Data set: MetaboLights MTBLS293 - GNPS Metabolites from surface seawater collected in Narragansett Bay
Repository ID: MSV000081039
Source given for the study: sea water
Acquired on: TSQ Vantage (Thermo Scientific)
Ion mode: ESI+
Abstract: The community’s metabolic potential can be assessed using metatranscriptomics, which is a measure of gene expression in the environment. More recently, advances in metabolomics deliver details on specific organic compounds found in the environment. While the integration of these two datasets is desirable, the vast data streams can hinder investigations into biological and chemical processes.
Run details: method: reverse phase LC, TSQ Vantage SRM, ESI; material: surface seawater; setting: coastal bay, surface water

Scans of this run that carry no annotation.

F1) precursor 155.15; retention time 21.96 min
<pre>
pico 155.07 intens. 100
pico 148.06 intens. 8
pico 143.30 intens. 14
pico 137.10 intens. 41
pico 134.14 intens. 43
pico 126.97 intens. 14
pico 113.88 intens. 62
pico 113.10 intens. 20
pico 112.03 intens. 8
pico 110.69 intens. 4
pico 109.95 intens. 4
pico 109.06 intens. 8
pico 99.00 intens. 8
pico 97.02 intens. 3
pico 95.09 intens. 14
pico 92.77 intens. 9
pico 82.98 intens. 3
pico 72.91 intens. 50
</pre>

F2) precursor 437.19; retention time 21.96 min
<pre>
pico 437.25 intens. 12
pico 419.33 intens. 9
pico 418.23 intens. 6
pico 408.51 intens. 5
pico 405.07 intens. 7
pico 401.21 intens. 12
pico 391.90 intens. 20
pico 391.06 intens. 100
pico 380.75 intens. 6
pico 367.99 intens. 7
pico 357.08 intens. 4
pico 352.41 intens. 4
pico 292.25 intens. 9
pico 262.83 intens. 9
pico 220.90 intens. 5
</pre>

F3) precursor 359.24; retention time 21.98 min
<pre>
pico 359.24 intens. 100
pico 341.89 intens. 4
pico 341.17 intens. 26
pico 340.34 intens. 3
pico 323.42 intens. 3
pico 318.71 intens. 5
pico 317.96 intens. 22
pico 315.28 intens. 6
pico 313.07 intens. 3
pico 278.16 intens. 8
pico 277.17 intens. 4
pico 276.40 intens. 6
pico 274.96 intens. 4
pico 271.06 intens. 4
pico 265.44 intens. 3
pico 233.98 intens. 4
pico 226.33 intens. 3
pico 219.15 intens. 4
</pre>

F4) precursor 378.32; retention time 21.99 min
<pre>
pico 378.34 intens. 86
pico 360.96 intens. 100
pico 360.20 intens. 16
pico 359.40 intens. 38
pico 350.10 intens. 10
pico 348.06 intens. 14
pico 335.90 intens. 10
pico 332.12 intens. 8
pico 319.16 intens. 13
pico 308.10 intens. 8
pico 296.36 intens. 8
pico 293.05 intens. 6
pico 289.06 intens. 32
pico 243.06 intens. 9
pico 231.13 intens. 12
pico 216.76 intens. 10
pico 145.19 intens. 19
pico 134.03 intens. 9
</pre>

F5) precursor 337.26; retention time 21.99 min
<pre>
pico 337.15 intens. 14
pico 319.17 intens. 100
pico 318.55 intens. 23
pico 315.09 intens. 12
pico 301.06 intens. 15
pico 295.78 intens. 5
pico 293.20 intens. 11
pico 291.00 intens. 24
pico 279.08 intens. 9
pico 277.41 intens. 20
pico 273.25 intens. 8
pico 259.11 intens. 12
pico 257.15 intens. 11
pico 255.10 intens. 12
pico 252.14 intens. 11
pico 211.40 intens. 7
pico 191.20 intens. 5
pico 174.82 intens. 5
</pre>

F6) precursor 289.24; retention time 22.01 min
<pre>
pico 289.32 intens. 15
pico 272.13 intens. 21
pico 271.22 intens. 100
pico 247.82 intens. 56
pico 245.35 intens. 14
pico 243.02 intens. 8
pico 221.02 intens. 84
pico 216.24 intens. 13
pico 215.20 intens. 9
pico 212.21 intens. 13
pico 203.21 intens. 74
pico 201.16 intens. 12
pico 197.20 intens. 18
pico 172.18 intens. 13
pico 171.27 intens. 18
pico 144.91 intens. 11
pico 121.23 intens. 12
pico 109.03 intens. 8
</pre>

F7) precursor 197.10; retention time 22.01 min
<pre>
pico 197.05 intens. 18
pico 182.07 intens. 6
pico 179.00 intens. 63
pico 176.29 intens. 10
pico 161.11 intens. 9
pico 156.02 intens. 7
pico 155.02 intens. 5
pico 151.04 intens. 6
pico 141.05 intens. 50
pico 135.11 intens. 18
pico 118.92 intens. 44
pico 104.94 intens. 100
pico 95.08 intens. 14
pico 85.10 intens. 4
pico 80.91 intens. 5
</pre>

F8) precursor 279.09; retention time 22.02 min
<pre>
pico 279.14 intens. 46
pico 263.14 intens. 15
pico 262.20 intens. 24
pico 261.25 intens. 16
pico 243.00 intens. 11
pico 238.81 intens. 23
pico 238.27 intens. 17
pico 237.08 intens. 8
pico 234.06 intens. 13
pico 223.16 intens. 11
pico 220.23 intens. 17
pico 201.91 intens. 99
pico 201.04 intens. 100
pico 198.24 intens. 14
pico 181.22 intens. 17
pico 180.32 intens. 8
pico 167.99 intens. 19
pico 147.25 intens. 8
</pre>

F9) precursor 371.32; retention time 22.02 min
<pre>
pico 371.46 intens. 61
pico 357.17 intens. 17
pico 356.09 intens. 13
pico 353.29 intens. 59
pico 352.63 intens. 9
pico 325.65 intens. 18
pico 310.22 intens. 8
pico 291.11 intens. 9
pico 290.06 intens. 10
pico 259.13 intens. 100
pico 241.03 intens. 14
pico 235.10 intens. 12
pico 222.92 intens. 12
pico 172.71 intens. 10
pico 166.41 intens. 8
pico 146.94 intens. 31
pico 128.87 intens. 38
pico 110.97 intens. 14
</pre>

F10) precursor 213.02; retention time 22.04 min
<pre>
pico 213.13 intens. 38
pico 195.06 intens. 84
pico 194.17 intens. 20
pico 192.45 intens. 10
pico 185.16 intens. 33
pico 177.04 intens. 22
pico 172.08 intens. 13
pico 171.21 intens. 8
pico 170.05 intens. 21
pico 166.93 intens. 100
pico 163.05 intens. 7
pico 139.29 intens. 7
pico 135.96 intens. 7
pico 120.95 intens. 10
pico 118.81 intens. 22
pico 94.01 intens. 11
pico 91.12 intens. 14
pico 88.13 intens. 12
</pre>

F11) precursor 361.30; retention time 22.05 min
<pre>
pico 361.57 intens. 41
pico 344.30 intens. 34
pico 343.15 intens. 98
pico 334.09 intens. 59
pico 325.12 intens. 36
pico 324.04 intens. 40
pico 320.07 intens. 100
pico 314.67 intens. 50
pico 308.68 intens. 29
pico 292.92 intens. 33
pico 289.89 intens. 46
pico 289.17 intens. 30
pico 280.12 intens. 58
pico 276.15 intens. 23
pico 249.03 intens. 37
pico 233.00 intens. 56
pico 212.93 intens. 31
pico 187.16 intens. 45
</pre>

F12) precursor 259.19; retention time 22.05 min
<pre>
pico 258.95 intens. 17
pico 247.07 intens. 5
pico 241.03 intens. 100
pico 218.01 intens. 14
pico 217.12 intens. 10
pico 213.10 intens. 7
pico 201.16 intens. 4
pico 185.16 intens. 6
pico 147.02 intens. 29
pico 129.06 intens. 5
</pre>

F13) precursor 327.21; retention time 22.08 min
<pre>
pico 327.19 intens. 100
pico 309.13 intens. 35
pico 291.38 intens. 5
pico 285.25 intens. 5
pico 281.30 intens. 4
pico 271.28 intens. 6
pico 269.06 intens. 2
pico 267.18 intens. 3
pico 262.74 intens. 4
pico 253.16 intens. 3
pico 233.07 intens. 4
pico 194.89 intens. 2
pico 193.36 intens. 4
pico 192.31 intens. 2
pico 177.03 intens. 2
pico 160.99 intens. 3
pico 152.51 intens. 2
pico 149.04 intens. 5
</pre>

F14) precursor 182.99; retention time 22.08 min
<pre>
pico 183.00 intens. 4
pico 165.03 intens. 25
pico 162.04 intens. 11
pico 155.15 intens. 7
pico 141.87 intens. 100
pico 141.17 intens. 7
pico 139.00 intens. 7
</pre>

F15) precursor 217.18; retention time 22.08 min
<pre>
pico 217.20 intens. 100
pico 213.46 intens. 11
pico 202.22 intens. 12
pico 199.81 intens. 8
pico 199.14 intens. 60
pico 189.01 intens. 16
pico 185.03 intens. 25
pico 181.04 intens. 9
pico 175.98 intens. 56
pico 175.07 intens. 30
pico 173.26 intens. 8
pico 158.70 intens. 11
pico 156.96 intens. 27
pico 150.14 intens. 11
pico 145.11 intens. 7
pico 127.00 intens. 11
pico 98.96 intens. 6
pico 73.10 intens. 20
</pre>

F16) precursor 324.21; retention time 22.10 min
<pre>
pico 307.03 intens. 12
pico 269.15 intens. 100
pico 268.04 intens. 18
</pre>

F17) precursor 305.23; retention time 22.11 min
<pre>
pico 305.30 intens. 15
pico 287.16 intens. 12
pico 263.87 intens. 6
pico 259.30 intens. 10
pico 199.20 intens. 100
pico 170.90 intens. 5
</pre>

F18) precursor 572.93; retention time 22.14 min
<pre>
pico 555.31 intens. 5
pico 542.47 intens. 8
pico 531.15 intens. 5
pico 526.32 intens. 8
pico 477.58 intens. 9
pico 421.29 intens. 6
pico 395.14 intens. 4
pico 318.86 intens. 100
pico 317.91 intens. 25
pico 316.98 intens. 69
</pre>

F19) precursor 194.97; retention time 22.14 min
<pre>
pico 195.09 intens. 12
pico 179.05 intens. 5
pico 177.08 intens. 15
pico 174.18 intens. 7
pico 167.14 intens. 14
pico 166.09 intens. 19
pico 163.13 intens. 5
pico 153.84 intens. 100
pico 153.01 intens. 5
pico 138.02 intens. 5
pico 136.10 intens. 10
pico 135.00 intens. 39
pico 132.94 intens. 6
pico 106.97 intens. 5
pico 88.98 intens. 4
pico 58.01 intens. 8
</pre>

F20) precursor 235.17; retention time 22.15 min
<pre>
pico 235.29 intens. 14
pico 223.31 intens. 5
pico 218.05 intens. 8
pico 217.08 intens. 13
pico 211.87 intens. 10
pico 193.90 intens. 40
pico 193.22 intens. 10
pico 190.26 intens. 10
pico 189.11 intens. 7
pico 179.03 intens. 100
pico 175.00 intens. 8
pico 161.07 intens. 31
</pre>

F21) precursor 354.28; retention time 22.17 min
<pre>
pico 354.27 intens. 13
pico 341.26 intens. 18
pico 340.10 intens. 100
pico 337.92 intens. 9
pico 337.21 intens. 44
pico 332.06 intens. 5
pico 323.35 intens. 5
pico 319.11 intens. 20
pico 314.01 intens. 9
pico 313.32 intens. 16
pico 309.17 intens. 6
pico 299.12 intens. 31
pico 281.16 intens. 7
pico 249.25 intens. 7
pico 176.10 intens. 18
pico 175.57 intens. 5
pico 174.90 intens. 22
pico 103.02 intens. 12
</pre>

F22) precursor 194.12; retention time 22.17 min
<pre>
pico 194.26 intens. 24
pico 178.94 intens. 9
pico 176.20 intens. 8
pico 173.04 intens. 8
pico 171.00 intens. 6
pico 166.66 intens. 4
pico 166.07 intens. 36
pico 152.91 intens. 100
pico 152.08 intens. 5
pico 135.00 intens. 57
pico 99.90 intens. 7
pico 57.95 intens. 16
</pre>

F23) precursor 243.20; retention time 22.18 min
<pre>
pico 243.17 intens. 65
pico 228.01 intens. 9
pico 225.90 intens. 13
pico 225.06 intens. 77
pico 222.44 intens. 13
pico 216.24 intens. 11
pico 215.03 intens. 12
pico 211.12 intens. 14
pico 202.02 intens. 8
pico 201.27 intens. 26
pico 198.33 intens. 7
pico 197.25 intens. 9
pico 183.11 intens. 9
pico 169.06 intens. 5
pico 157.07 intens. 100
pico 137.03 intens. 8
pico 118.65 intens. 6
pico 80.95 intens. 6
</pre>

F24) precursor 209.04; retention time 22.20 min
<pre>
pico 209.25 intens. 100
pico 194.20 intens. 6
pico 193.16 intens. 7
pico 191.22 intens. 20
pico 188.46 intens. 10
pico 181.09 intens. 25
pico 168.02 intens. 18
pico 167.05 intens. 27
pico 166.23 intens. 5
pico 151.13 intens. 6
pico 149.93 intens. 9
pico 131.00 intens. 55
pico 127.03 intens. 57
pico 125.12 intens. 7
pico 121.07 intens. 8
pico 109.22 intens. 5
pico 107.13 intens. 5
pico 103.04 intens. 9
</pre>

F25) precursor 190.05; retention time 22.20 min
<pre>
pico 190.03 intens. 25
pico 177.66 intens. 12
pico 172.96 intens. 21
pico 172.10 intens. 14
pico 169.72 intens. 47
pico 169.03 intens. 28
pico 162.22 intens. 25
pico 149.01 intens. 100
pico 147.81 intens. 25
pico 144.78 intens. 20
pico 134.03 intens. 4
pico 130.06 intens. 16
pico 129.11 intens. 9
pico 119.83 intens. 10
pico 116.16 intens. 8
pico 107.93 intens. 12
pico 87.19 intens. 4
</pre>

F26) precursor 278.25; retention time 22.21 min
<pre>
pico 257.89 intens. 4
pico 236.92 intens. 9
pico 235.98 intens. 4
pico 231.86 intens. 4
pico 219.20 intens. 38
pico 200.97 intens. 100
</pre>

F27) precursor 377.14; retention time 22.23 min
<pre>
pico 377.21 intens. 100
pico 363.34 intens. 11
pico 361.98 intens. 11
pico 360.12 intens. 10
pico 359.30 intens. 30
pico 358.27 intens. 11
pico 350.31 intens. 12
pico 349.26 intens. 14
pico 341.17 intens. 25
pico 339.30 intens. 17
pico 321.32 intens. 13
pico 317.17 intens. 44
pico 264.20 intens. 13
pico 259.95 intens. 11
pico 238.06 intens. 12
pico 223.18 intens. 11
pico 213.20 intens. 11
pico 210.15 intens. 13
</pre>

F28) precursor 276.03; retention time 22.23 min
<pre>
pico 276.16 intens. 25
pico 267.20 intens. 6
pico 258.18 intens. 17
pico 257.20 intens. 7
pico 252.98 intens. 4
pico 247.12 intens. 6
pico 234.91 intens. 29
pico 234.11 intens. 5
pico 233.10 intens. 7
pico 218.08 intens. 5
pico 216.12 intens. 16
pico 206.18 intens. 4
pico 205.06 intens. 8
pico 200.07 intens. 5
pico 169.98 intens. 100
pico 135.16 intens. 4
</pre>

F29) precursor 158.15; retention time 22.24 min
<pre>
pico 158.04 intens. 100
pico 137.34 intens. 5
pico 116.87 intens. 18
pico 116.05 intens. 3
pico 102.01 intens. 49
pico 75.94 intens. 4
</pre>

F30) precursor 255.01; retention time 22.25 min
<pre>
pico 255.22 intens. 18
pico 239.94 intens. 6
pico 237.13 intens. 33
pico 233.01 intens. 4
pico 227.03 intens. 7
pico 213.14 intens. 4
pico 211.05 intens. 6
pico 205.04 intens. 7
pico 198.20 intens. 7
pico 193.81 intens. 4
pico 171.82 intens. 4
pico 149.10 intens. 18
pico 129.95 intens. 12
pico 123.11 intens. 8
pico 95.19 intens. 4
pico 87.93 intens. 100
</pre>

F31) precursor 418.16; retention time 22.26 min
<pre>
pico 418.35 intens. 28
pico 401.19 intens. 40
pico 400.24 intens. 33
pico 399.22 intens. 100
pico 396.66 intens. 14
pico 390.13 intens. 41
pico 386.28 intens. 14
pico 376.93 intens. 74
pico 372.04 intens. 60
pico 354.20 intens. 17
pico 338.07 intens. 17
pico 337.08 intens. 31
pico 325.12 intens. 15
pico 311.54 intens. 39
pico 289.70 intens. 16
pico 288.77 intens. 23
pico 280.93 intens. 21
pico 230.24 intens. 16
</pre>

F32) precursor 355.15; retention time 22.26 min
<pre>
pico 355.23 intens. 37
pico 342.10 intens. 10
pico 341.19 intens. 72
pico 340.08 intens. 100
pico 312.09 intens. 5
pico 301.10 intens. 7
pico 300.11 intens. 26
pico 299.06 intens. 50
</pre>

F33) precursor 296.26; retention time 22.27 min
<pre>
pico 296.20 intens. 100
pico 279.15 intens. 25
pico 278.08 intens. 12
pico 268.32 intens. 13
pico 267.67 intens. 10
pico 260.93 intens. 9
pico 260.14 intens. 16
pico 254.94 intens. 18
pico 250.35 intens. 20
pico 249.17 intens. 13
pico 241.14 intens. 10
pico 226.22 intens. 53
pico 200.10 intens. 14
pico 147.20 intens. 26
pico 137.04 intens. 18
pico 134.94 intens. 9
pico 94.97 intens. 14
pico 90.01 intens. 15
</pre>

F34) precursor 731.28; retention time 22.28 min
<pre>
pico 713.51 intens. 21
pico 680.04 intens. 22
pico 663.73 intens. 38
pico 607.04 intens. 18
pico 576.39 intens. 9
pico 377.33 intens. 100
pico 361.05 intens. 41
</pre>

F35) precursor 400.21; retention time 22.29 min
<pre>
pico 400.19 intens. 15
pico 385.01 intens. 8
pico 382.48 intens. 24
pico 381.60 intens. 7
pico 372.72 intens. 16
pico 368.69 intens. 5
pico 358.81 intens. 6
pico 355.17 intens. 100
pico 352.84 intens. 4
pico 340.13 intens. 7
pico 295.53 intens. 4
pico 288.20 intens. 9
pico 276.34 intens. 10
pico 239.12 intens. 4
pico 214.64 intens. 6
</pre>

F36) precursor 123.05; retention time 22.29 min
<pre>
pico 123.06 intens. 31
pico 111.38 intens. 30
pico 102.46 intens. 29
pico 101.86 intens. 100
pico 80.98 intens. 12
</pre>

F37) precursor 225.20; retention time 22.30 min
<pre>
pico 225.05 intens. 20
pico 210.02 intens. 11
pico 209.23 intens. 7
pico 208.16 intens. 13
pico 207.17 intens. 40
pico 204.48 intens. 19
pico 197.07 intens. 16
pico 183.84 intens. 55
pico 183.00 intens. 12
pico 171.11 intens. 8
pico 169.11 intens. 8
pico 165.93 intens. 6
pico 164.98 intens. 22
pico 149.17 intens. 10
pico 143.08 intens. 7
pico 122.99 intens. 8
pico 113.06 intens. 10
pico 99.94 intens. 100
</pre>

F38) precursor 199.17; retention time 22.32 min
<pre>
pico 199.18 intens. 100
pico 181.09 intens. 47
pico 163.12 intens. 7
pico 158.00 intens. 39
pico 157.06 intens. 20
pico 152.95 intens. 13
pico 129.08 intens. 5
pico 122.11 intens. 10
pico 110.98 intens. 5
pico 108.11 intens. 6
pico 106.96 intens. 6
pico 99.90 intens. 6
pico 97.98 intens. 7
pico 97.03 intens. 16
pico 94.99 intens. 6
pico 84.04 intens. 5
pico 83.00 intens. 8
pico 81.99 intens. 5
</pre>

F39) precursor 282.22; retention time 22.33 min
<pre>
pico 282.19 intens. 100
pico 265.21 intens. 3
pico 264.14 intens. 11
pico 248.91 intens. 2
pico 246.74 intens. 3
pico 241.27 intens. 2
pico 235.77 intens. 3
pico 225.14 intens. 2
pico 212.27 intens. 6
pico 210.99 intens. 16
pico 209.95 intens. 8
pico 209.26 intens. 3
pico 208.14 intens. 3
pico 183.92 intens. 3
pico 170.13 intens. 4
pico 166.20 intens. 2
pico 135.07 intens. 4
pico 134.02 intens. 31
</pre>

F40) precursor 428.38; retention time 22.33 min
<pre>
pico 428.43 intens. 64
pico 411.25 intens. 100
pico 409.95 intens. 76
pico 392.74 intens. 55
pico 392.05 intens. 24
pico 391.20 intens. 23
pico 386.04 intens. 45
pico 371.13 intens. 34
pico 341.22 intens. 26
pico 334.38 intens. 27
pico 320.74 intens. 23
pico 316.32 intens. 21
pico 287.24 intens. 42
pico 280.06 intens. 37
pico 270.11 intens. 68
pico 269.38 intens. 53
pico 198.66 intens. 28
pico 130.14 intens. 26
</pre>

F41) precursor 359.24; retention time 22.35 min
<pre>
pico 359.37 intens. 100
pico 341.22 intens. 23
pico 318.92 intens. 3
pico 317.92 intens. 15
pico 315.22 intens. 2
pico 314.12 intens. 2
pico 308.83 intens. 2
pico 303.23 intens. 3
pico 300.91 intens. 2
pico 293.34 intens. 3
pico 287.10 intens. 4
pico 281.16 intens. 3
pico 278.35 intens. 5
pico 276.37 intens. 2
pico 273.06 intens. 3
pico 261.01 intens. 5
pico 185.18 intens. 2
pico 179.25 intens. 2
</pre>

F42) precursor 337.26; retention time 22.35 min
<pre>
pico 337.41 intens. 13
pico 319.22 intens. 100
pico 310.40 intens. 18
pico 301.08 intens. 19
pico 295.94 intens. 24
pico 292.39 intens. 37
pico 291.32 intens. 19
pico 278.77 intens. 18
pico 276.95 intens. 11
pico 273.19 intens. 26
pico 267.17 intens. 14
pico 261.31 intens. 17
pico 255.23 intens. 41
pico 253.24 intens. 17
pico 230.90 intens. 12
pico 210.37 intens. 20
pico 175.17 intens. 27
pico 106.98 intens. 11
</pre>

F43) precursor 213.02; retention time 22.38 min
<pre>
pico 213.18 intens. 43
pico 195.08 intens. 79
pico 185.18 intens. 15
pico 178.17 intens. 5
pico 177.40 intens. 19
pico 171.82 intens. 23
pico 171.03 intens. 35
pico 170.15 intens. 26
pico 166.72 intens. 100
pico 163.04 intens. 6
pico 159.16 intens. 8
pico 157.11 intens. 8
pico 149.18 intens. 7
pico 141.94 intens. 9
pico 119.03 intens. 20
pico 106.92 intens. 5
pico 93.85 intens. 15
pico 88.10 intens. 9
</pre>

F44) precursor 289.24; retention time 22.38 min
<pre>
pico 289.41 intens. 68
pico 271.93 intens. 20
pico 271.11 intens. 100
pico 261.27 intens. 41
pico 259.25 intens. 18
pico 253.01 intens. 20
pico 247.98 intens. 46
pico 247.36 intens. 18
pico 229.01 intens. 30
pico 228.38 intens. 17
pico 220.97 intens. 88
pico 215.32 intens. 37
pico 208.63 intens. 23
pico 203.10 intens. 49
pico 176.83 intens. 18
pico 159.01 intens. 16
pico 145.04 intens. 36
pico 131.01 intens. 17
</pre>

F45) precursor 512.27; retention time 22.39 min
<pre>
pico 503.20 intens. 35
pico 494.11 intens. 100
pico 479.92 intens. 5
pico 466.95 intens. 16
pico 466.36 intens. 24
pico 452.14 intens. 13
pico 439.20 intens. 30
pico 431.50 intens. 29
pico 392.28 intens. 20
pico 391.25 intens. 26
pico 343.45 intens. 14
pico 332.28 intens. 27
pico 325.40 intens. 42
pico 286.03 intens. 11
pico 270.29 intens. 24
pico 263.00 intens. 5
pico 247.38 intens. 17
</pre>

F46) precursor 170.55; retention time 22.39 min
<pre>
pico 89.01 intens. 100
pico 71.80 intens. 13
</pre>

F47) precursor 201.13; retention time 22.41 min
<pre>
pico 201.21 intens. 13
pico 186.05 intens. 4
pico 183.16 intens. 24
pico 173.09 intens. 100
pico 172.08 intens. 5
pico 171.13 intens. 12
pico 169.25 intens. 6
pico 160.00 intens. 11
pico 159.05 intens. 31
pico 157.10 intens. 11
pico 118.93 intens. 20
pico 94.93 intens. 32
pico 66.91 intens. 10
</pre>

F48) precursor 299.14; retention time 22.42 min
<pre>
pico 299.03 intens. 7
pico 281.14 intens. 36
pico 257.96 intens. 5
pico 253.07 intens. 4
pico 239.23 intens. 4
pico 221.20 intens. 7
pico 174.94 intens. 100
pico 125.05 intens. 10
</pre>

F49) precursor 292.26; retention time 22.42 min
<pre>
pico 292.20 intens. 33
pico 277.23 intens. 6
pico 274.88 intens. 10
pico 274.24 intens. 9
pico 264.49 intens. 4
pico 256.09 intens. 6
pico 250.78 intens. 11
pico 246.01 intens. 6
pico 242.42 intens. 5
pico 224.14 intens. 6
pico 219.21 intens. 100
pico 165.24 intens. 6
</pre>

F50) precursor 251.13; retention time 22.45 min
<pre>
pico 251.03 intens. 26
pico 239.13 intens. 5
pico 233.07 intens. 27
pico 215.04 intens. 4
pico 210.73 intens. 7
pico 204.90 intens. 60
pico 195.19 intens. 12
pico 187.30 intens. 6
pico 176.90 intens. 100
pico 169.09 intens. 5
pico 149.11 intens. 4
pico 116.82 intens. 4
</pre>

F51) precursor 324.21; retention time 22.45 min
<pre>
pico 269.11 intens. 100
pico 268.11 intens. 25
pico 246.93 intens. 12
</pre>

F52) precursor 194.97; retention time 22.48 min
<pre>
pico 195.06 intens. 20
pico 183.61 intens. 7
pico 179.21 intens. 15
pico 178.16 intens. 5
pico 177.02 intens. 26
pico 174.06 intens. 11
pico 166.99 intens. 30
pico 165.96 intens. 18
pico 163.01 intens. 8
pico 153.80 intens. 100
pico 152.95 intens. 8
pico 152.15 intens. 5
pico 149.02 intens. 6
pico 136.77 intens. 5
pico 136.06 intens. 12
pico 134.94 intens. 72
pico 132.96 intens. 12
pico 57.90 intens. 11
</pre>

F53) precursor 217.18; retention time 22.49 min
<pre>
pico 217.17 intens. 100
pico 199.05 intens. 45
pico 196.70 intens. 6
pico 196.02 intens. 20
pico 187.14 intens. 13
pico 185.06 intens. 22
pico 175.92 intens. 51
pico 175.11 intens. 34
pico 163.26 intens. 7
pico 157.08 intens. 29
pico 155.21 intens. 6
pico 145.05 intens. 13
pico 142.25 intens. 6
pico 135.03 intens. 15
pico 127.20 intens. 4
pico 118.88 intens. 6
pico 104.82 intens. 9
pico 72.89 intens. 15
</pre>

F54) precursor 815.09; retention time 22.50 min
<pre>
pico 587.62 intens. 21
pico 460.00 intens. 13
pico 387.05 intens. 15
pico 359.25 intens. 100
</pre>

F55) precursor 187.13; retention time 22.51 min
<pre>
pico 187.20 intens. 65
pico 168.91 intens. 25
pico 165.99 intens. 31
pico 163.82 intens. 13
pico 159.21 intens. 13
pico 154.90 intens. 30
pico 145.85 intens. 100
pico 145.05 intens. 14
pico 142.96 intens. 82
pico 141.00 intens. 32
pico 137.00 intens. 18
pico 131.16 intens. 31
pico 130.11 intens. 33
pico 127.01 intens. 16
pico 124.79 intens. 25
pico 114.99 intens. 16
pico 96.92 intens. 15
pico 87.90 intens. 51
</pre>

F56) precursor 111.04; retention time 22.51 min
<pre>
pico 99.37 intens. 28
pico 98.72 intens. 9
pico 90.45 intens. 100
pico 89.75 intens. 51
</pre>

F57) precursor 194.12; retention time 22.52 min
<pre>
pico 194.21 intens. 21
pico 179.12 intens. 9
pico 176.96 intens. 7
pico 176.05 intens. 5
pico 172.77 intens. 5
pico 166.02 intens. 52
pico 159.10 intens. 8
pico 153.36 intens. 6
pico 152.81 intens. 100
pico 152.00 intens. 5
pico 137.34 intens. 7
pico 134.93 intens. 71
pico 87.89 intens. 4
pico 57.99 intens. 10
</pre>

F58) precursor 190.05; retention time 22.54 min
<pre>
pico 189.99 intens. 92
pico 173.06 intens. 24
pico 172.24 intens. 19
pico 169.31 intens. 92
pico 162.01 intens. 33
pico 160.92 intens. 17
pico 149.12 intens. 100
pico 148.18 intens. 11
pico 147.07 intens. 12
pico 144.83 intens. 11
pico 143.00 intens. 4
pico 114.04 intens. 4
pico 108.12 intens. 7
pico 91.04 intens. 4
</pre>

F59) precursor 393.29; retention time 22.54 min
<pre>
pico 393.23 intens. 100
pico 375.35 intens. 30
pico 374.52 intens. 14
pico 352.15 intens. 13
pico 351.18 intens. 13
pico 348.24 intens. 42
pico 347.16 intens. 70
pico 333.04 intens. 18
pico 312.32 intens. 19
pico 309.03 intens. 24
pico 280.95 intens. 26
pico 280.12 intens. 13
pico 203.11 intens. 37
pico 168.19 intens. 19
pico 166.91 intens. 18
pico 151.05 intens. 17
pico 149.89 intens. 91
pico 149.11 intens. 29
</pre>

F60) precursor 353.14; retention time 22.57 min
<pre>
pico 353.20 intens. 62
pico 335.06 intens. 100
pico 324.19 intens. 10
pico 312.12 intens. 12
pico 307.13 intens. 60
pico 294.41 intens. 10
pico 293.16 intens. 23
pico 285.08 intens. 12
pico 282.33 intens. 11
pico 279.08 intens. 17
pico 271.26 intens. 22
pico 265.24 intens. 16
pico 256.28 intens. 15
pico 247.23 intens. 18
pico 233.03 intens. 9
pico 200.98 intens. 12
pico 180.53 intens. 8
pico 175.07 intens. 12
</pre>
